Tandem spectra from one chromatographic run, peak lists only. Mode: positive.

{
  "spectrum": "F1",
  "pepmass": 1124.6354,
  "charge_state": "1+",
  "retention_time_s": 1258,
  "mz_array": [926.4997,583.3252,781.4622,455.2665,342.1818,245.1290,120.0813,472.2921,1124.6379,427.2709,344.1824,682.3943,486.2723,217.1340,555.3308,454.2304,358.2130,653.4046],
  "intensity_array": [999,472,389,238,207,116,112,112,109,106,100,88,88,83,82,64,63,53]
}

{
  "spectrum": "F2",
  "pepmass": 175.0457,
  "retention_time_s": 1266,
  "mz_array": [119.0195,150.9692,132.9587,137.0299,101.0090,146.9747,161.0300,130.0655,161.0104,124.9394,128.9643,161.0411,160.9603,114.9550,98.9760,70.0660,160.9906,133.0350],
  "intensity_array": [999,609,580,293,205,196,173,167,95,91,56,53,51,49,48,42,42,40]
}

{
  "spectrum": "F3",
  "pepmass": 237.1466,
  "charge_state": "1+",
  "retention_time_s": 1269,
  "mz_array": [223.0647,237.1470,98.9760,194.1292,163.0183,177.0076,181.0287,116.9864,163.0283,91.0582,73.0475,69.0707,70.0659,157.0246,129.9326,51.0678],
  "intensity_array": [999,539,398,382,181,178,177,166,150,132,132,107,107,102,96,85]
}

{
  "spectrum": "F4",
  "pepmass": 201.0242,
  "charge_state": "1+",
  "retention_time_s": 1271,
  "mz_array": [144.9979,187.0086,168.9979,130.9822],
  "intensity_array": [999,844,177,82]
}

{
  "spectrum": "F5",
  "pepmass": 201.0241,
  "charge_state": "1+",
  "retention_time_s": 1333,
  "mz_array": [144.9979,187.0085,168.9980,130.9822,86.0972],
  "intensity_array": [999,848,163,90,44]
}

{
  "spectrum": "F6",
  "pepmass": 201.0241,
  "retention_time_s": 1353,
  "mz_array": [187.0085,144.9979,168.9979,130.9823,86.0971],
  "intensity_array": [999,951,188,90,41]
}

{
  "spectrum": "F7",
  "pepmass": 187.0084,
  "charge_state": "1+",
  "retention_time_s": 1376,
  "mz_array": [144.9979,187.0086,130.9823,168.9980],
  "intensity_array": [999,615,119,97]
}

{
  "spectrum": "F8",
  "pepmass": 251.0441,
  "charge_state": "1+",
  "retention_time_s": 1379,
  "mz_array": [98.9760,110.0720,116.9865,177.0075,178.1345,134.9968,223.1559,195.0181,166.0620,234.1243,158.9968,95.0862],
  "intensity_array": [999,423,416,342,179,124,122,117,117,54,46,44]
}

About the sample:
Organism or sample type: Pseudomonas frederiksbergensis
Instrument: Q Exactive
Preparation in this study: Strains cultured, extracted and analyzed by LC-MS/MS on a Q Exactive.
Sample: strain: OS210
Title: Tiny Earth JGI strains Batch 1
